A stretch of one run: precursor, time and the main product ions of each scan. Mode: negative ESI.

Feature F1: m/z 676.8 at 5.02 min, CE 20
299.2   100.0
305.0   12.6
308.9   14.3
327.1   13.0
339.0   13.0
358.9   15.3
403.0   16.6
433.0   15.3
464.9   13.6
472.9   19.6
488.9   16.3
492.9   19.9
512.9   16.9
556.9   14.3
596.9   15.9
636.9   16.3
656.9   22.6
676.9   51.8

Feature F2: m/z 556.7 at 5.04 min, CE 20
238.9   4.4
299.2   100.0
311.1   6.1
334.9   5.6
352.9   10.8
373.0   5.4
391.0   7.8
393.0   10.6
406.9   5.1
412.9   8.4
416.9   6.2
436.9   6.1
456.9   13.7
477.0   10.5
496.9   11.3
516.9   12.0
536.9   8.4
556.9   20.4

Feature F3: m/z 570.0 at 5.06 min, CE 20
283.2   9.2
320.1   13.7
344.0   10.7
354.0   16.4
365.9   15.3
385.9   15.3
397.0   26.3
398.0   9.5
406.0   14.5
425.9   11.5
430.0   10.7
469.9   21.4
489.9   11.8
510.0   20.6
529.9   26.3
549.9   27.5
569.9   24.0
570.1   100.0

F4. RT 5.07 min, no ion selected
429.3   10.3
451.1   37.9
480.3   19.0
489.6   100.0
568.1   72.4
648.0   20.7
663.7   5.2

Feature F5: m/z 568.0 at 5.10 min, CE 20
268.3   6.0
281.2   14.6
282.3   19.0
283.2   100.0
299.2   4.1
315.1   4.1
323.9   6.6
330.0   4.3
354.1   4.3
383.9   4.8
395.2   6.8
403.9   6.0
443.9   4.3
467.9   7.1
508.2   78.2
528.0   10.9
548.0   5.6
568.0   25.0

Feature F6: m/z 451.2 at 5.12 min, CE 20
199.1   6.3
267.0   6.0
299.2   59.2
307.0   28.5
327.0   17.4
331.0   10.6
342.9   9.2
347.0   18.1
351.0   14.1
367.1   15.6
370.9   21.0
387.3   6.8
390.9   21.4
405.2   41.2
410.9   25.7
430.9   29.9
432.9   9.9
451.0   100.0

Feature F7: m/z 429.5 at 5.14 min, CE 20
219.0   2.8
299.2   29.7
299.6   4.1
301.0   2.0
325.3   8.6
331.1   3.2
341.0   3.3
373.1   4.4
375.1   3.2
381.1   100.0
381.5   3.5
382.1   5.5
383.1   8.4
385.2   9.9
400.1   4.1
401.1   2.4
429.6   13.5

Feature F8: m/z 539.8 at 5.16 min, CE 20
224.1   3.3
255.2   100.0
299.2   5.2
316.0   2.6
325.2   2.3
362.1   2.7
369.1   2.5
480.2   35.8
499.9   4.4
519.9   2.9
539.9   3.9

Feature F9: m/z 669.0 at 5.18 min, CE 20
299.2   9.5
300.2   3.6
315.0   5.9
339.0   4.1
344.9   3.2
397.0   3.6
410.9   3.2
424.9   7.9
436.9   3.2
462.9   7.2
464.9   3.6
485.0   5.6
502.9   4.8
560.9   4.5
625.3   6.6
628.9   4.3
641.2   14.2
669.2   100.0

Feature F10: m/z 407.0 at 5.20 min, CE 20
274.9   8.9
277.0   7.8
283.0   13.5
292.9   7.0
299.1   15.9
303.0   10.9
307.0   21.4
310.9   8.5
319.0   7.7
327.0   28.3
337.0   8.1
339.1   13.1
347.0   30.3
361.0   7.0
363.2   22.5
366.9   38.4
386.9   18.7
407.0   100.0

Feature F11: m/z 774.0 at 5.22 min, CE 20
299.2   100.0
300.0   20.5
300.2   36.7
338.1   33.3
394.9   20.5
402.1   37.6
422.9   13.7
456.9   15.4
463.0   15.4
473.2   21.4
474.0   19.7
474.4   12.0
481.8   13.7
590.1   12.0
594.0   17.9
609.9   16.2
733.9   15.4
773.9   27.3

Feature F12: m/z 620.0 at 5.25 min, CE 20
283.0   28.3
299.0   50.9
301.0   67.0
302.0   43.4
313.1   32.1
322.9   85.8
339.0   33.0
350.0   48.1
436.0   43.4
447.0   46.2
447.9   34.0
457.9   34.9
475.9   28.3
479.9   32.1
519.9   35.8
579.9   65.1
599.8   54.7
619.9   100.0

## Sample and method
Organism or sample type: Mus musculus
Acquired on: ABI Sciex 5500 QTrap
Study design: Lipidomics of mouse embryonic lenses at E18.5 comparing Gpx4 knockout with wild type to test how GPX4 loss affects phospholipids and oxidized phospholipids. Four pooled lens samples per genotype were each acquired with three scan types.
Method: precursor scan 283, negative mode, C18
Material: embryonic eye lens
Genotype: wild type
Time: embryonic day 18.5
This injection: sample source: Eye lens tissue
Project: Deficiency in glutathione peroxidase 4 (GPX4) results in abnormal lens development and newborn cataract
